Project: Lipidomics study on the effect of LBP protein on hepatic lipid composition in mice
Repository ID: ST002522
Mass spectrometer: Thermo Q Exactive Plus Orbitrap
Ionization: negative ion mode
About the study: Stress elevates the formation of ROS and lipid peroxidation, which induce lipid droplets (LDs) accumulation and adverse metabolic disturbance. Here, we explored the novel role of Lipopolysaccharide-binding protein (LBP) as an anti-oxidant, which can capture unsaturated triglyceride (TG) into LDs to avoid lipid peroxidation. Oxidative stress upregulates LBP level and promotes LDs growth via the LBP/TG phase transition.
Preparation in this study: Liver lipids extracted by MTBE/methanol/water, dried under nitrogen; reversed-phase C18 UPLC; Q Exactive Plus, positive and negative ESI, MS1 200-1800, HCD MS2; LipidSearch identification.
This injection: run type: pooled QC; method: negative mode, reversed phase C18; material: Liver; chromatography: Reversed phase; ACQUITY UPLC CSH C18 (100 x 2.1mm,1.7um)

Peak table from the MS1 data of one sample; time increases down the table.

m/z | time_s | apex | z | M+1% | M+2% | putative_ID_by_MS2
231.931 | 2 | 1.5e6 | - | - | - |
249.978 | 2 | 3.2e6 | 1 | 5 | 1 |
235.926 | 2 | 3.1e6 | 1 | 4 | - |
511.792 | 2 | 1.9e6 | - | - | - |
417.876 | 49 | 1.8e6 | 1 | 37 | 12 |
200.858 | 51 | 4.8e6 | - | - | - |
258.901 | 51 | 2.0e6 | - | - | - |
207.836 | 55 | 2.2e6 | - | - | - |
205.839 | 55 | 2.1e6 | - | - | - |
201.801 | 56 | 6.9e6 | 1 | 3 | 9 |
330.046 | 56 | 1.7e6 | - | - | - |
512.269 | 57 | 1.4e7 | 1 | 29 | - |
466.123 | 57 | 4.9e6 | 1 | 15 | - |
377.085 | 57 | 4.5e6 | 1 | 12 | 32 |
256.049 | 57 | 1.9e6 | - | - | - |
342.987 | 57 | 1.8e6 | - | - | - |
228.051 | 57 | 1.7e6 | - | - | - |
254.981 | 57 | 1.6e6 | - | - | - |
514.284 | 59 | 7.4e7 | 1 | 29 | 4 |
279.039 | 59 | 5.9e7 | 1 | 10 | 33 |
267.073 | 59 | 1.1e7 | 1 | 12 | 2 |
250.951 | 59 | 4.7e6 | - | - | - |
245.043 | 59 | 3.6e6 | 1 | 9 | 29 |
283.068 | 59 | 3.1e6 | 1 | 11 | - |
639.300 | 59 | 3.0e6 | 1 | 32 | 12 |
387.114 | 59 | 2.0e6 | 1 | 14 | 10 |
243.062 | 60 | 3.5e7 | 1 | 10 | 1 |
215.032 | 60 | 1.8e7 | 1 | 7 | 33 |
368.077 | 60 | 1.6e7 | 1 | 13 | 1 |
357.055 | 60 | 9.6e6 | 1 | 13 | - |
218.103 | 60 | 6.2e6 | 1 | 9 | - |
256.059 | 60 | 4.7e6 | 1 | 9 | 33 |
403.045 | 60 | 4.5e6 | 1 | 20 | - |
271.004 | 60 | 4.3e6 | - | - | - |
269.043 | 60 | 2.5e6 | - | - | - |
498.290 | 61 | 6.1e6 | 1 | 30 | - |
289.068 | 61 | 5.7e6 | 1 | 11 | - |
367.105 | 61 | 2.9e6 | 1 | 19 | - |
582.272 | 61 | 2.8e6 | 1 | 30 | - |
474.147 | 61 | 1.6e6 | 1 | 28 | 37 |
333.094 | 62 | 3.7e6 | 1 | 13 | - |
598.246 | 62 | 1.6e6 | 1 | 38 | 11 |
279.089 | 62 | 1.6e6 | - | - | - |
269.088 | 64 | 5.6e6 | 1 | 10 | - |
297.113 | 64 | 3.3e6 | - | - | - |
328.107 | 64 | 1.9e6 | - | - | - |
484.176 | 64 | 1.5e6 | 1 | 27 | - | C21H30N3O8S-
533.312 | 68 | 3.0e6 | 1 | 31 | 6 | C30H45O8-
329.233 | 68 | 2.4e6 | 1 | 19 | - |
405.265 | 68 | 1.9e6 | 1 | 24 | - |
453.286 | 69 | 1.2e7 | 1 | 27 | 5 |
491.242 | 69 | 1.8e6 | 1 | 31 | 9 |
271.098 | 70 | 4.3e6 | 1 | 18 | 2 |
451.270 | 70 | 2.5e6 | 1 | 30 | - |
407.280 | 74 | 6.1e6 | 1 | 26 | 5 |
265.148 | 76 | 2.1e6 | 1 | 13 | 5 |
499.308 | 76 | 1.6e6 | 1 | 38 | - |
293.176 | 77 | 4.4e6 | 1 | 17 | 2 | C17H25O4-
313.238 | 80 | 4.6e6 | 1 | 19 | 3 | FA 18:1;O2, C18H34O4 [M-H]-
361.238 | 80 | 4.0e6 | - | - | - |
666.060 | 80 | 3.5e6 | 1 | 47 | 14 |
619.289 | 84 | 3.2e6 | 1 | 32 | 9 | LPI 20:4, C29H49O12P [M-H]-
586.316 | 84 | 1.8e6 | 1 | 31 | 8 | LPC 20:5, C28H48NO7P [M+HCOO]-
337.238 | 87 | 2.2e6 | 1 | 25 | - |
562.316 | 88 | 5.4e6 | 1 | 28 | 5 | LPC 18:3, C26H48NO7P [M+HCOO]-
410.237 | 88 | 3.0e6 | 1 | 25 | 5 |
325.184 | 88 | 2.1e6 | 1 | 21 | - |
386.237 | 89 | 1.0e7 | 1 | 21 | 4 |
251.165 | 89 | 2.5e6 | 1 | 16 | - |
498.263 | 89 | 2.4e6 | 1 | 26 | - | LPE 20:5, C25H42NO7P [M-H]-
612.331 | 91 | 1.3e8 | 1 | 35 | 7 | LPC 22:6, C30H50NO7P [M+HCOO]-
507.273 | 91 | 6.0e6 | 1 | 24 | - |
343.228 | 91 | 4.2e6 | 1 | 22 | - |
474.263 | 91 | 1.8e6 | 1 | 29 | - | LPE 18:3, C23H42NO7P [M-H]-
1179.663 | 91 | 1.7e6 | 1 | 70 | 33 |
552.310 | 92 | 4.2e6 | 1 | 35 | - | C29H47NO7P-
295.228 | 92 | 3.7e6 | 1 | 18 | - | C18H31O3-
656.321 | 92 | 3.1e6 | 1 | 46 | 10 |
512.299 | 92 | 1.7e6 | 1 | 30 | - | LPC 14:0, C22H46NO7P [M+HCOO]-
524.278 | 93 | 2.7e8 | 1 | 30 | 5 |
1091.612 | 93 | 3.5e6 | 1 | 69 | 27 |
1155.662 | 93 | 1.5e6 | 1 | 79 | 40 |
768.348 | 93 | 1.5e6 | 1 | 58 | - |
588.331 | 95 | 9.3e7 | 1 | 32 | 7 | LPC 20:4, C28H50NO7P [M+HCOO]-
1131.664 | 95 | 2.6e6 | 1 | 59 | 26 |
528.309 | 96 | 2.5e6 | 1 | 48 | - | C27H47NO7P-
1049.565 | 96 | 2.5e6 | 1 | 66 | 25 |
327.233 | 96 | 2.0e6 | 1 | 27 | - | C22H31O2-
1107.664 | 96 | 1.9e6 | - | - | - |
538.315 | 97 | 8.7e6 | 1 | 30 | 5 |
1067.611 | 97 | 3.6e6 | 1 | 71 | 22 |
564.331 | 99 | 1.5e8 | 1 | 30 | 6 | C26H50NO7P [M+HCOO]-
1043.612 | 99 | 6.2e6 | 1 | 58 | 22 |
362.237 | 99 | 5.0e6 | 1 | 23 | - |
319.228 | 99 | 3.3e6 | 1 | 27 | - | C20H31O3-
1025.565 | 99 | 2.9e6 | 1 | 58 | - |
632.321 | 99 | 2.4e6 | 1 | 32 | - | C30H51NO11P-
624.204 | 99 | 2.1e6 | 1 | 39 | - |
1083.664 | 99 | 1.9e6 | 1 | 60 | 27 |
303.233 | 99 | 1.8e6 | 1 | 29 | - | C20H31O2-
